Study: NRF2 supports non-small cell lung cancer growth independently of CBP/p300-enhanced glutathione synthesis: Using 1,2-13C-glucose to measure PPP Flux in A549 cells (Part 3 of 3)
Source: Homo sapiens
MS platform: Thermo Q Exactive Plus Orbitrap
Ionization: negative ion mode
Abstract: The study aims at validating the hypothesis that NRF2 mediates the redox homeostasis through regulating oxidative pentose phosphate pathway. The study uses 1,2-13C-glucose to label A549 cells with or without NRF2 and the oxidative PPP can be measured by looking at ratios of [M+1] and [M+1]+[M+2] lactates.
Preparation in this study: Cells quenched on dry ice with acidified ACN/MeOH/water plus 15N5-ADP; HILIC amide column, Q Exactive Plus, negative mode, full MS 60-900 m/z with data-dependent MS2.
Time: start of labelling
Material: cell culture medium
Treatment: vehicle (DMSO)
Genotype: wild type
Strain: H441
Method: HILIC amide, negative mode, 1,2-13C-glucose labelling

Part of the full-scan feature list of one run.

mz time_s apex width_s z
116.034 248 8.5e4 3 -
141.022 248 1.7e5 9 -
320.997 248 8.3e4 8 -
423.589 248 1.9e5 6 -
60.019 249 2.9e5 2 -
62.003 249 1.9e5 3 -
217.011 249 1.8e5 3 -
141.071 249 1.7e5 3 -
141.010 249 1.4e5 4 -
101.980 249 1.0e5 6 -
60.031 249 1.7e5 3 -
173.957 249 6.9e5 41 -
116.933 249 3.4e5 2 -
60.014 249 1.2e5 2 -
346.260 249 9.2e4 11 -
424.090 249 9.2e4 8 -
197.993 249 1.9e5 15 -
60.001 249 1.6e5 2 -
140.962 249 1.6e5 2 -
232.979 250 1.2e6 41 -
141.021 250 3.1e5 10 -
342.051 250 1.1e5 9 -
298.060 250 8.4e4 3 -
237.030 250 4.4e5 7 3
367.039 250 2.7e5 4 -
233.978 250 1.4e5 22 -
125.899 250 2.3e5 4 -
111.019 250 1.6e5 17 -
174.933 250 1.4e5 14 -
127.896 250 1.3e5 8 -
224.877 251 1.4e5 21 -
133.922 251 8.4e4 13 -
141.070 251 1.5e5 7 -
463.012 251 1.1e5 5 -
155.064 251 8.6e4 2 -
312.059 251 9.2e4 5 -
283.028 251 8.8e4 7 -
248.956 251 7.9e4 3 -
302.055 252 1.6e5 8 -
222.366 252 1.4e5 7 -
357.553 252 1.1e5 3 -
367.541 252 9.9e4 5 -
178.842 252 8.7e4 3 -
197.048 252 8.3e4 20 -
217.011 252 1.6e5 2 -
313.931 252 7.2e5 7 -
314.930 252 3.9e5 7 -
137.026 252 9.8e4 14 -
132.922 252 6.2e5 44 -
330.032 252 3.8e5 8 -
357.052 252 2.8e5 8 -
125.899 252 2.5e5 3 -
112.039 252 1.2e5 27 -
154.994 252 1.1e5 4 -
217.106 252 8.1e4 10 -
187.097 252 8.0e4 7 -
365.389 253 9.5e4 4 -
216.992 253 9.2e4 7 -
387.026 253 9.3e4 6 -
211.170 253 8.3e4 14 -
288.909 253 8.0e4 6 -
215.032 253 4.1e5 3 -
130.991 253 2.0e5 6 -
249.100 253 1.5e5 7 -
391.908 253 1.3e5 5 -
222.061 253 8.6e4 2 -
155.063 253 8.1e4 6 -
217.029 253 1.9e5 2 -
278.981 253 1.6e5 2 -
315.928 253 1.3e5 9 -
456.995 253 1.1e5 3 -
242.051 254 2.7e5 2 -
141.010 254 1.7e5 4 -
183.102 254 8.0e4 4 -
116.933 254 3.9e5 4 -
158.892 254 3.1e5 5 -
104.034 254 2.1e5 5 -
237.952 254 1.7e5 15 -
355.978 254 1.4e5 6 -
354.050 254 1.1e5 1 -
295.085 254 1.0e5 3 -
141.523 254 3.0e5 6 -
225.186 254 1.4e5 2 -
119.528 254 1.1e5 4 -
378.058 254 1.0e5 2 -
295.920 254 8.7e4 4 -
113.034 255 8.3e4 7 -
286.912 255 1.6e5 6 -
303.013 255 8.1e4 9 -
156.894 255 4.2e5 5 -
131.045 255 2.8e5 6 -
383.053 255 1.5e5 1 -
250.981 255 1.4e5 8 -
122.032 255 8.1e4 7 -
237.871 256 1.1e6 4 -
238.870 256 1.0e6 5 -
163.518 256 8.3e5 5 2
162.892 256 6.8e5 6 -
242.872 256 6.7e5 5 -
350.860 256 4.2e5 3 -
228.370 256 2.5e5 4 -
140.985 256 2.3e5 13 -
339.904 256 1.9e5 25 -
276.931 256 1.8e5 3 -
317.848 256 9.6e4 2 -
114.933 256 1.2e6 8 -
234.872 256 8.8e5 5 -
118.926 256 7.3e5 9 -
236.870 256 6.0e5 5 -
160.892 256 5.3e5 5 -
159.893 256 4.7e5 5 -
99.924 256 3.1e5 6 -
371.065 256 2.9e5 4 -
125.899 256 2.4e5 5 -
210.900 256 2.3e5 2 -
173.003 256 2.1e5 4 -
311.169 256 1.9e5 3 -
417.574 256 1.5e5 2 -
315.848 256 1.5e5 2 -
316.847 256 1.4e5 2 -
132.029 256 1.4e5 3 -
260.873 256 1.3e5 2 -
127.039 256 1.2e5 2 -
203.055 256 1.1e5 5 -
97.958 256 1.1e5 2 -
251.020 256 9.6e4 2 -
245.033 256 9.4e4 3 -
320.850 256 9.2e4 2 -
94.979 256 1.1e6 19 -
121.028 256 8.7e5 60 -
196.902 256 7.0e5 2 -
213.481 256 6.7e5 2 2
239.871 256 6.2e5 4 -
240.066 256 5.7e5 3 1
237.952 256 3.4e5 2 -
136.890 256 3.2e5 2 -
339.796 256 3.2e5 1 -
178.962 256 3.2e5 3 -
336.796 256 2.0e5 1 -
171.029 256 1.7e5 2 -
82.012 256 1.7e5 2 -
288.966 256 1.6e5 1 -
325.184 256 1.4e5 3 -
124.990 256 1.3e5 3 -
114.018 256 1.2e5 5 -
98.963 256 1.2e5 3 -
218.942 256 9.0e4 4 -
297.153 256 8.7e4 3 -
336.859 256 8.7e4 2 -
420.902 256 8.6e4 1 -
181.013 256 8.4e4 3 -
223.024 256 8.1e4 2 -
192.911 256 1.2e6 2 -
311.020 256 9.6e5 2 1
135.944 256 9.5e5 3 -
175.024 256 9.5e5 2 -
95.951 256 9.0e5 7 -
98.955 256 7.7e5 2 -
112.954 256 7.3e5 7 -
340.796 256 6.1e5 1 1
216.853 256 5.1e5 1 -
294.831 256 4.6e5 1 -
337.796 256 4.5e5 1 -
112.936 256 4.3e5 1 -
338.795 256 4.3e5 1 -
174.936 256 4.0e5 1 -
254.949 256 3.8e5 2 -
334.797 256 3.6e5 1 -
137.939 256 3.5e5 3 -
556.599 256 2.9e5 2 2
161.913 256 2.6e5 2 -
273.891 256 2.5e5 2 -
161.893 256 2.4e5 6 -
382.843 256 2.2e5 1 -
129.018 256 2.2e5 3 -
143.914 256 2.2e5 4 -
216.909 256 2.2e5 2 -
284.919 256 2.0e5 2 -
406.023 256 2.0e5 1 -
318.848 256 1.9e5 2 -
157.005 256 1.8e5 39 -
334.054 256 1.8e5 3 -
135.894 256 1.6e5 2 -
364.572 256 1.6e5 4 -
191.486 256 1.5e5 1 -
262.819 256 1.5e5 1 -
246.936 256 1.4e5 5 -
418.582 256 1.3e5 3 -
234.958 256 1.1e5 5 -
173.008 256 1.1e5 2 -
164.010 256 1.1e5 1 -
187.024 256 1.0e5 2 -
267.030 256 9.9e4 4 -
410.575 256 9.8e4 7 -
241.870 256 8.9e4 4 -
256.820 256 8.8e4 1 -
273.883 257 6.8e5 3 -
274.880 257 2.8e5 3 -
200.944 257 2.3e5 5 -
118.932 257 1.9e5 10 -
371.399 257 1.5e5 5 -
745.131 257 1.4e5 1 -
353.041 257 1.2e5 2 -
364.562 257 1.2e5 3 2
358.934 257 1.1e5 3 -
147.029 257 1.1e5 4 -
420.072 257 9.9e4 2 -
160.937 257 9.5e4 3 -
324.914 257 9.2e4 3 -
208.934 257 1.1e6 7 -
410.083 257 6.2e5 3 2
370.730 257 4.3e5 5 -
210.931 257 3.9e5 7 -
270.889 257 1.7e5 3 -
248.846 257 1.4e5 6 -
209.934 257 1.3e5 5 -
321.064 257 1.2e5 2 -
409.075 257 1.2e5 3 -
363.554 257 1.0e5 5 -
130.956 257 9.8e4 7 -
151.061 257 9.0e4 2 -
313.931 257 7.3e5 2 -
123.901 257 6.7e5 26 -
61.019 257 1.9e5 3 -
247.990 257 1.9e5 2 -
286.912 257 1.8e5 1 -
121.040 257 1.2e5 7 -
290.894 257 1.2e5 3 -
351.860 257 1.1e5 4 -
228.704 257 1.1e5 5 -
295.920 257 1.0e5 2 -
176.842 257 8.7e4 7 -
339.326 257 8.6e4 4 -
105.988 257 7.9e4 1 -
278.000 257 3.8e5 3 -
282.384 257 3.8e5 2 3
330.032 257 2.9e5 2 -
348.042 257 1.8e5 2 -
425.123 257 1.4e5 2 -
233.924 257 1.2e5 3 -
130.991 257 1.1e5 1 -
282.948 257 1.0e5 4 -
302.055 257 1.0e5 2 -
364.070 258 3.2e5 3 -
60.019 258 2.4e5 1 -
369.097 258 1.1e5 2 -
292.891 258 1.0e5 3 -
383.053 258 1.8e5 3 -
310.902 258 1.6e5 3 -
169.876 258 3.0e5 4 -
354.050 258 2.1e5 1 2
398.123 258 2.0e5 2 -
234.975 258 9.3e4 2 -
232.979 258 1.1e6 2 -
154.946 258 9.5e5 2 -
114.935 258 8.6e5 28 -
232.924 258 7.4e5 3 -
173.957 258 7.1e5 2 -
174.954 258 4.8e5 2 -
292.946 258 3.2e5 2 -
289.712 258 3.1e5 1 -
435.071 258 3.1e5 1 2
410.049 258 2.4e5 1 -
421.074 258 1.8e5 3 2
383.554 258 1.8e5 1 -
350.028 258 1.6e5 2 -
249.100 258 1.4e5 4 -
155.946 258 1.0e5 2 -
101.980 259 2.4e5 2 -
248.939 259 8.3e4 8 -
125.899 259 2.0e5 2 -
119.946 259 1.4e5 2 -
320.047 259 1.3e5 1 -
83.024 259 7.6e5 3 -
157.970 259 2.3e5 1 -
148.969 259 1.4e5 2 -
171.957 259 8.4e4 3 -
330.976 259 8.5e4 2 -
129.975 260 6.5e5 2 -
82.002 260 2.9e5 2 -
112.945 260 9.9e4 2 -
134.046 260 5.8e5 68 -
154.992 260 4.6e5 4 -
165.021 260 2.6e5 5 -
193.921 260 1.4e5 4 -
184.937 260 9.1e4 3 -
139.806 261 2.3e5 4 -
142.243 261 2.2e5 3 -
268.130 261 2.2e5 3 -
464.015 261 1.6e5 2 -
191.921 261 1.5e5 2 -
295.129 261 1.3e5 2 -
129.004 261 1.7e5 4 -
284.990 261 1.7e5 5 -
619.019 261 8.4e5 1 -
263.012 261 3.8e5 3 -
358.995 261 3.6e5 2 -
427.018 261 3.2e5 3 -
180.037 261 3.1e5 3 -
509.021 261 3.0e5 2 -
122.021 261 2.7e5 5 -
254.961 261 2.7e5 5 -
410.987 261 2.2e5 3 -
109.985 261 1.7e5 5 -
288.008 261 1.5e5 1 -
366.993 261 1.4e5 5 -
139.803 261 1.3e5 3 -
181.008 261 1.2e6 4 -
715.039 261 9.7e5 2 -
267.090 261 9.6e5 4 -
128.003 261 7.1e5 3 -
545.015 261 5.0e5 3 -
345.015 261 4.4e5 3 -
120.015 261 3.9e5 3 -
701.022 261 3.6e5 1 -
217.011 261 3.5e5 4 -
61.227 261 3.3e5 1 -
492.990 261 2.7e5 2 -
390.000 261 2.7e5 2 -
656.997 261 2.6e5 2 -
574.993 261 2.1e5 3 -
404.159 261 1.7e5 2 -
116.971 261 1.7e5 4 -
365.031 261 1.4e5 4 -
253.075 261 1.3e5 3 -
336.964 261 1.1e5 3 -
126.055 261 8.5e4 2 -
265.075 262 1.1e6 3 -
463.012 262 9.2e5 4 -
249.025 262 6.3e5 3 -
327.057 262 4.9e5 3 -
294.982 262 4.3e5 3 -
82.002 262 3.4e5 2 -
276.992 262 3.1e5 2 -
206.004 262 3.1e5 2 -
225.994 262 2.9e5 2 -
137.026 262 2.7e5 3 -
197.048 262 2.5e5 3 -
523.001 262 2.4e5 1 -
283.028 262 2.2e5 6 -
627.018 262 2.0e5 3 -
295.085 262 1.7e5 3 -
95.980 262 1.7e5 4 -
320.997 262 1.6e5 3 -
472.004 262 1.5e5 2 -
76.256 262 1.4e5 3 -
215.014 262 8.7e5 4 -
440.998 262 4.2e5 2 -
197.092 262 3.3e5 3 -
351.111 262 2.8e5 3 -
127.995 262 2.6e5 3 -
307.997 262 2.2e5 2 -
194.988 262 2.1e5 2 -
303.034 262 2.1e5 2 -
103.955 262 1.8e5 5 -
248.846 262 1.4e5 4 -
222.030 262 3.1e5 2 -
130.930 262 2.4e5 2 -
123.055 262 1.3e5 19 -
330.976 262 1.2e5 2 -
147.945 262 6.7e5 2 -
129.975 262 6.4e5 2 -
142.995 262 2.2e5 4 -
87.044 262 1.1e5 3 -
116.927 263 1.1e6 1 -
149.944 263 2.0e5 6 -
125.899 263 2.7e5 1 -
284.267 263 2.0e5 5 -
241.180 263 9.2e4 2 -
111.019 263 1.5e5 3 -
119.946 263 1.3e5 5 -
171.957 263 1.1e5 1 -
97.039 263 1.1e5 4 -
116.933 263 4.3e5 7 -
169.876 263 2.8e5 2 -
157.969 263 2.4e5 1 -
148.969 263 1.5e5 3 -
116.024 263 1.2e5 10 -
95.024 263 1.1e5 20 -
356.978 263 9.3e4 2 -
148.905 263 9.2e4 14 -
96.975 264 4.1e5 7 -
72.992 264 2.5e5 12 -
101.980 264 2.5e5 2 -
256.236 264 1.7e5 5 -
171.873 264 1.6e5 5 -
99.924 264 1.2e5 1 -
350.028 264 1.1e5 1 -
184.009 264 1.1e5 19 -
375.061 264 9.2e4 2 -
212.979 264 1.1e6 46 -
132.922 264 6.5e5 18 -
135.944 264 5.8e5 5 -
135.970 264 4.2e5 47 -
117.018 264 3.8e5 3 -
167.877 264 3.7e5 65 -
163.518 264 2.4e5 2 -
237.952 264 2.2e5 2 -
381.881 264 1.5e5 2 -
410.049 264 1.2e5 1 -
